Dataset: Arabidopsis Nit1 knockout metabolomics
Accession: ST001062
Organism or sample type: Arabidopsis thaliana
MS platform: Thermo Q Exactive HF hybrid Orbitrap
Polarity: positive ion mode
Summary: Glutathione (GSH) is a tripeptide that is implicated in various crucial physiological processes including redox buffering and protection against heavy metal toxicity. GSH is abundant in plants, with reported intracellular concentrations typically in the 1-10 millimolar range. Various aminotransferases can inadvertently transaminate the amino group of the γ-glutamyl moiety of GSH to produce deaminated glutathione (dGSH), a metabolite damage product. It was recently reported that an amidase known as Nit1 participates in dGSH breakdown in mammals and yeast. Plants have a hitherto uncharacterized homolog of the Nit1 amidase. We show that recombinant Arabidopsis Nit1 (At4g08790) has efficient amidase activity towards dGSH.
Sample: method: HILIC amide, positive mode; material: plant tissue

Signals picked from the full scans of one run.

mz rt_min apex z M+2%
355.1027 3.67 2.4e7 1 3
193.0498 3.67 1.9e7 1 -
138.0551 3.67 1.0e7 - -
130.0500 3.70 1.8e7 - -
171.0653 3.70 1.7e7 1 -
211.1331 3.73 1.0e7 - -
100.0758 3.91 9.6e6 1 -
289.0557 4.23 1.5e7 1 2
360.1656 4.34 1.4e7 1 3
289.0920 4.34 1.3e7 1 2
390.1762 4.34 1.1e7 1 3
136.0619 4.37 1.6e7 - -
136.0619 4.42 5.7e7 - -
136.0619 4.46 7.8e7 1 -
162.0762 4.51 1.9e7 1 1
236.1139 4.66 4.0e7 1 9
124.0394 4.67 2.1e7 1 -
298.1499 4.67 1.6e7 1 2
286.0923 4.67 1.5e7 1 2
398.1669 4.69 2.5e7 1 -
254.1236 4.69 1.4e7 1 2
100.0758 4.70 9.2e6 - -
117.0850 4.72 5.2e8 1 -
233.1630 4.75 4.7e7 1 -
104.1070 4.76 4.4e8 - -
118.0884 4.76 1.3e7 1 -
105.1105 4.79 4.8e7 - -
268.1043 4.80 2.8e7 1 -
300.1656 4.81 2.2e7 1 -
104.1020 4.81 1.2e7 - -
113.1635 4.83 1.8e7 1 -
104.1069 4.86 2.5e9 - -
404.1918 4.86 1.1e7 1 -
579.1712 4.91 2.6e7 1 8
222.0983 4.94 2.1e7 1 8
384.1512 4.94 1.4e7 - -
214.0898 4.95 1.2e8 1 4
141.0659 4.96 1.1e7 1 -
104.1069 4.97 1.5e9 - -
113.1635 4.97 2.8e7 - -
113.1635 5.00 3.1e7 1 -
104.1069 5.01 3.2e9 1 -
105.1102 5.02 1.7e8 1 -
236.1139 5.02 5.4e7 1 9
398.1668 5.02 3.7e7 1 7
104.1110 5.04 2.6e7 1 28
358.0901 5.07 1.7e7 1 7
342.1163 5.07 1.2e7 1 -
193.1259 5.10 1.2e8 1 4
355.1788 5.10 5.5e7 1 4
365.1921 5.10 1.1e7 1 -
112.0758 5.10 1.1e7 1 -
579.1712 5.12 9.7e6 1 8
158.0813 5.12 2.3e8 1 16
399.1224 5.12 8.5e7 1 4
337.1608 5.12 7.8e7 1 3
237.0694 5.12 4.2e7 1 5
320.1342 5.12 3.6e7 1 2
112.0758 5.14 1.1e7 - -
222.0983 5.15 2.5e7 1 8
384.1513 5.15 1.9e7 1 8
423.1799 5.18 1.4e7 1 3
158.0813 5.23 1.9e7 - -
343.0996 5.23 2.4e7 1 7
272.1131 5.23 1.3e7 1 2
558.2815 5.25 2.2e7 1 7
253.1284 5.25 1.3e7 1 2
270.1550 5.26 1.2e7 1 -
130.0652 5.26 3.2e7 1 -
496.1060 5.26 1.2e7 1 9
206.0511 5.26 1.1e7 1 5
399.1224 5.27 1.5e8 1 3
237.0694 5.27 7.7e7 1 4
160.0758 5.27 6.9e7 1 -
85.1323 5.30 2.0e7 1 -
258.0975 5.31 2.6e7 1 2
158.0813 5.31 1.1e7 - -
510.3559 5.32 4.4e7 1 5
158.0813 5.33 1.1e7 - -
85.1323 5.34 8.4e7 1 -
254.0848 5.34 2.6e7 1 4
416.1378 5.34 2.1e7 1 3
132.0479 5.34 1.8e7 1 4
85.1323 5.37 5.9e7 - -
118.0322 5.38 1.2e7 1 -
510.3559 5.39 2.2e7 1 5
99.0554 5.40 1.1e7 1 17
379.0429 5.41 1.3e7 1 6
478.1712 5.44 2.9e7 1 5
121.0649 5.44 2.9e7 - -
386.1448 5.44 1.3e7 1 -
358.1135 5.45 6.3e8 1 3
207.0654 5.45 2.3e8 1 1
118.0322 5.45 2.9e7 1 4
402.1220 5.45 2.5e7 1 3
341.0871 5.45 2.3e7 1 3
698.1935 5.45 1.2e7 1 11
240.0691 5.46 2.2e7 1 5
179.1102 5.48 3.7e7 1 4
341.1632 5.48 1.5e7 1 3
321.1084 5.48 1.4e7 1 3
307.1767 5.49 1.0e7 1 -
90.0915 5.49 1.4e7 1 -
121.0649 5.50 2.9e7 1 -
138.0915 5.50 1.2e7 - -
88.0758 5.51 3.1e7 1 -
356.1200 5.52 4.0e7 1 -
194.0670 5.52 3.7e7 1 10
282.1550 5.52 3.5e7 1 2
176.0564 5.52 9.3e6 1 -
113.0234 5.52 3.5e7 1 -
275.0764 5.53 2.5e7 1 1
428.1555 5.53 1.2e7 1 -
70.0653 5.54 2.8e7 - -
362.1449 5.55 9.7e7 1 3
88.0757 5.57 2.1e9 1 -
104.1071 5.57 1.4e7 - -
89.0789 5.57 1.0e8 1 -
70.0653 5.59 3.6e7 1 -
112.0870 5.59 1.3e7 - -
88.0758 5.59 1.9e9 1 -
130.0976 5.61 1.5e8 1 -
113.0234 5.61 2.9e7 - -
277.1662 5.62 9.4e7 1 1
112.0870 5.62 1.6e7 1 -
282.1550 5.63 4.4e7 1 2
358.1137 5.63 1.8e7 1 3
88.0758 5.65 2.3e8 - -
88.0758 5.66 1.1e8 - -
517.2033 5.67 1.6e7 1 6
104.1071 5.67 9.9e6 - -
113.0539 5.67 1.6e7 1 -
112.0505 5.68 3.6e8 1 -
223.0940 5.68 1.4e8 1 -
113.0539 5.70 1.6e7 1 -
324.0936 5.73 1.1e8 1 8
342.1043 5.73 8.9e7 1 8
180.0512 5.73 3.1e7 1 8
132.0478 5.73 1.7e7 1 4
536.1293 5.73 1.5e7 1 13
374.0763 5.73 9.5e6 1 12
162.0406 5.74 2.5e8 1 9
137.0268 5.77 1.3e7 1 6
160.0758 5.77 1.1e7 1 4
88.0758 5.77 1.8e7 - -
113.0710 5.77 9.7e6 1 -
625.1768 5.78 1.5e7 1 8
158.0813 5.79 9.8e6 - -
404.1556 5.83 1.4e7 1 3
112.0506 5.85 3.9e7 1 -
517.2033 5.85 1.9e7 1 5
161.0922 5.85 1.1e7 1 -
312.1082 5.85 9.9e6 1 2
160.0969 5.88 2.0e7 1 -
126.0663 5.90 9.7e6 1 -
595.1663 5.92 8.2e7 1 7
225.0759 5.92 3.8e7 1 -
341.0871 5.92 1.1e7 1 -
433.1133 5.92 9.3e6 1 4
207.0653 5.94 3.4e8 1 1
379.0429 5.94 1.3e7 1 6
398.1847 5.95 1.1e7 1 -
192.1418 5.95 1.8e8 1 4
388.1606 5.95 1.7e7 1 3
399.1224 5.98 1.2e8 1 3
160.0758 5.98 8.5e7 1 1
237.0694 5.98 6.3e7 1 4
319.1444 5.98 2.7e7 1 -
147.0475 5.98 1.5e7 1 3
165.0581 5.98 1.4e7 1 5
312.1083 5.98 1.1e7 1 -
150.0775 5.99 1.1e7 - -
231.1164 5.99 1.1e7 1 4
289.1338 6.00 2.1e7 1 -
207.0594 6.01 1.1e8 1 5
369.1118 6.01 8.5e7 1 4
130.0652 6.01 5.8e7 1 -
150.0776 6.01 3.4e7 1 -
466.0953 6.01 1.5e7 1 9
259.1233 6.02 1.0e7 1 -
310.0781 6.04 1.9e7 1 7
140.0899 6.05 3.0e8 1 -
237.1124 6.06 1.6e7 1 -
190.0501 6.07 1.2e7 1 -
116.0820 6.11 1.5e7 1 -
60.0559 6.12 9.9e6 - -
173.1398 6.13 1.5e8 1 -
76.0758 6.16 1.9e7 1 -
60.0559 6.17 4.4e7 1 -
255.1123 6.18 6.1e7 1 5
76.0758 6.18 3.8e7 1 -
271.1324 6.19 2.3e7 1 -
254.1171 6.19 1.3e7 - -
240.1014 6.19 1.1e7 1 -
227.1061 6.20 1.1e8 1 4
197.0632 6.23 1.5e7 - -
391.1507 6.23 1.3e7 - -
391.1441 6.23 1.2e7 - -
196.0639 6.24 3.5e9 1 4
213.0905 6.24 6.4e7 - -
100.0757 6.25 1.3e7 - -
391.1205 6.26 2.1e9 1 8
586.1772 6.26 9.4e7 1 16
97.7780 6.26 2.1e7 - -
97.7800 6.26 1.5e7 - -
178.1262 6.26 1.1e7 - -
309.1572 6.30 1.9e7 2 -
256.1392 6.32 9.3e6 - -
231.1164 6.33 1.0e7 - -
214.0898 6.33 1.1e8 - -
525.1753 6.35 5.0e7 1 4
330.1186 6.35 1.8e7 1 -
254.1171 6.35 1.1e7 1 5
308.1495 6.38 1.6e7 2 -
310.1650 6.41 7.1e7 2 -
309.1573 6.41 5.0e7 2 -
234.0199 6.41 1.3e7 1 9
352.1605 6.41 1.0e7 1 -
241.1218 6.43 3.1e7 1 1
271.1324 6.43 2.1e7 1 4
240.1015 6.43 1.6e7 1 5
353.1347 6.44 2.8e7 1 2
465.0967 6.48 1.0e7 1 3
254.1613 6.50 7.0e7 1 1
449.2181 6.51 1.2e7 1 3
353.1346 6.55 1.3e8 1 3
398.1925 6.55 2.1e7 1 3
207.0653 6.56 1.5e7 1 -
90.0914 6.56 3.5e7 1 -
414.1617 6.57 2.4e8 1 8
252.1088 6.57 1.5e8 1 8
511.1452 6.57 1.7e7 1 12
164.0740 6.57 1.6e7 1 4
494.1186 6.57 1.1e7 1 13
164.1105 6.63 1.5e7 1 5
215.0932 6.64 1.2e7 1 4
196.0640 6.66 2.4e8 1 4
194.0848 6.66 6.3e7 1 4
178.0898 6.66 1.9e7 1 5
364.1241 6.66 2.3e8 1 3
241.1218 6.66 2.9e7 1 4
392.1554 6.67 6.0e7 1 3
385.0534 6.67 1.5e7 1 7
229.1548 6.68 7.3e8 1 1
424.2114 6.68 9.9e6 1 -
143.0816 6.69 1.2e8 - -
143.0816 6.71 3.7e8 1 -
125.0711 6.71 1.3e7 1 -
203.2233 6.73 3.2e7 1 1
146.1652 6.73 1.2e7 1 -
131.1180 6.74 5.9e7 1 -
114.0915 6.74 1.1e7 1 -
122.9246 6.75 3.1e7 - -
166.0864 6.76 6.9e7 1 -
120.0809 6.76 1.8e7 1 -
241.9982 6.76 1.0e7 1 13
337.0720 6.81 2.7e7 1 10
122.9246 6.82 1.1e8 - -
252.0457 6.88 1.9e7 1 9
132.1020 6.88 1.7e7 1 -
122.9246 6.97 2.5e8 - -
290.8474 6.97 1.4e8 1 29
206.8861 6.97 9.3e7 1 22
124.9227 6.97 3.8e7 - -
374.8089 6.97 2.1e7 1 33
458.7703 6.97 2.0e7 1 42
542.7318 6.97 1.3e7 1 55
156.0422 7.01 1.0e8 1 7
207.1421 7.01 3.4e7 1 1
188.0508 7.01 1.2e7 1 5
150.0948 7.02 3.1e7 1 4
127.1428 7.03 3.4e8 1 -
118.0863 7.03 2.6e8 1 -
165.0988 7.03 1.1e8 1 7
132.1020 7.06 8.9e7 1 -
86.0965 7.06 2.2e7 1 -
62.0603 7.11 1.9e7 1 -
62.0603 7.13 4.1e7 1 -
229.1549 7.13 1.3e7 1 1
363.0956 7.20 2.0e7 1 6
138.0550 7.27 1.2e7 1 -
174.0351 7.28 1.1e7 1 7
72.0809 7.29 2.7e7 1 -
136.0791 7.29 7.4e8 1 5
119.0526 7.29 8.0e7 1 4
137.0823 7.29 4.1e7 1 4
101.0421 7.29 1.9e7 1 4
150.0584 7.29 1.4e7 1 4
321.0949 7.30 4.5e7 1 7
72.0809 7.30 3.6e7 1 -
304.0796 7.32 1.1e7 1 7
425.0847 7.34 6.8e7 1 6
404.1555 7.34 2.5e7 1 4
119.0529 7.34 1.1e7 - -
86.0601 7.35 2.6e7 1 -
103.0867 7.35 2.4e7 - -
159.0765 7.39 1.8e7 1 -
219.0267 7.40 2.9e8 1 7
122.0635 7.40 8.0e7 1 5
212.1759 7.41 1.0e7 1 -
321.0949 7.42 1.5e7 1 6
233.0246 7.42 1.4e7 1 9
312.1305 7.44 2.1e7 1 2
203.0527 7.44 1.8e8 1 1
162.0762 7.44 2.4e7 1 -
89.0710 7.46 1.2e7 1 -
252.0305 7.46 1.0e7 1 8
307.0793 7.47 2.9e7 1 7
335.0742 7.48 3.5e7 1 6
319.1003 7.49 1.5e7 1 2
291.1053 7.49 1.7e7 1 2
146.0925 7.50 2.3e8 1 1
147.0958 7.50 1.2e7 1 -
180.0868 7.51 1.5e7 1 -
210.0619 7.51 4.2e7 1 -
195.0688 7.51 1.4e7 1 4
328.1394 7.51 1.3e7 1 -
469.0984 7.51 1.2e7 1 14
372.1149 7.52 4.4e7 1 8
302.1350 7.54 6.0e7 1 2
241.1549 7.54 2.5e7 - -
132.1132 7.54 9.1e7 1 -
115.0867 7.54 3.4e7 1 -
399.0693 7.54 1.0e7 1 6
291.1053 7.55 9.2e6 1 -
250.0148 7.56 1.0e7 - -
118.0863 7.57 4.6e7 1 -
72.0809 7.58 9.4e6 1 -
90.9768 7.58 1.2e7 - -
160.0346 7.58 9.5e6 1 -
187.1134 7.60 1.6e7 - -
256.0228 7.60 9.6e6 1 -
482.0201 7.61 6.5e7 1 12
460.0381 7.61 2.8e7 1 12
380.0812 7.61 1.5e7 1 7
155.1741 7.62 2.0e8 1 -
104.0707 7.63 6.2e7 - -
87.0442 7.63 9.6e6 1 -
212.0589 7.63 1.0e8 1 4
196.0463 7.63 3.9e7 - -
215.1393 7.63 9.4e6 1 -
116.0707 7.64 4.3e8 1 1
165.1315 7.64 1.1e8 1 1
117.0740 7.64 2.5e7 1 -
70.0653 7.64 1.6e7 1 -
229.0855 7.64 1.1e7 - -
358.0992 7.65 3.2e7 1 8
438.0561 7.65 1.7e7 1 -
455.0827 7.65 1.4e7 1 13
87.0442 7.65 1.1e7 - -
234.0409 7.65 1.4e8 1 4
327.1223 7.65 2.1e7 1 4
241.1549 7.65 1.5e7 - -
308.1220 7.65 1.4e7 1 -
532.1676 7.65 1.2e7 1 -
158.0925 7.65 1.1e7 1 -
198.0974 7.65 1.1e7 1 -
154.1618 7.66 1.2e7 - -
321.1159 7.67 1.7e8 1 2
203.0528 7.67 1.3e8 1 1
153.1585 7.68 7.2e8 1 -
233.0634 7.68 5.2e7 1 2
152.1524 7.68 2.2e7 - -
88.0758 7.69 1.7e7 - -
277.0897 7.69 6.7e7 1 2
227.1392 7.69 9.3e6 1 -
256.0818 7.70 4.1e7 1 1
407.0986 7.70 1.5e7 1 4
469.1821 7.70 1.3e7 1 4
124.0395 7.70 1.0e7 - -
293.0636 7.71 2.4e7 1 7
203.1028 7.71 2.3e7 1 -
385.1169 7.71 1.0e7 1 4
88.0758 7.71 1.9e7 1 -
294.1550 7.71 1.3e7 1 -
384.1154 7.72 1.1e7 - -
134.0813 7.73 4.9e7 1 1
135.0475 7.73 1.6e7 1 4
229.0322 7.77 1.4e7 1 1
245.0061 7.77 1.1e7 1 6
127.0503 7.79 4.2e7 1 -
88.0758 7.79 1.1e7 - -
122.0813 7.80 2.6e7 1 -
132.0656 7.81 1.2e7 1 -
270.0975 7.83 1.4e8 1 1
134.0813 7.85 1.4e7 - -
256.0818 7.86 1.3e8 1 1
124.0395 7.86 3.9e7 1 -
292.1329 7.87 1.1e7 1 4
222.1161 7.88 9.3e6 1 8
431.1851 7.88 1.9e7 1 3
239.1063 7.88 1.6e7 1 4
244.1658 7.91 1.1e8 1 1
314.1825 7.91 3.0e7 1 2
242.1866 7.91 2.6e7 1 3
233.0635 7.91 2.1e7 1 1
292.2022 7.91 1.1e7 1 -
220.1181 7.91 9.3e6 1 -
161.0921 7.94 1.1e8 1 1
146.0635 7.94 4.7e7 - -
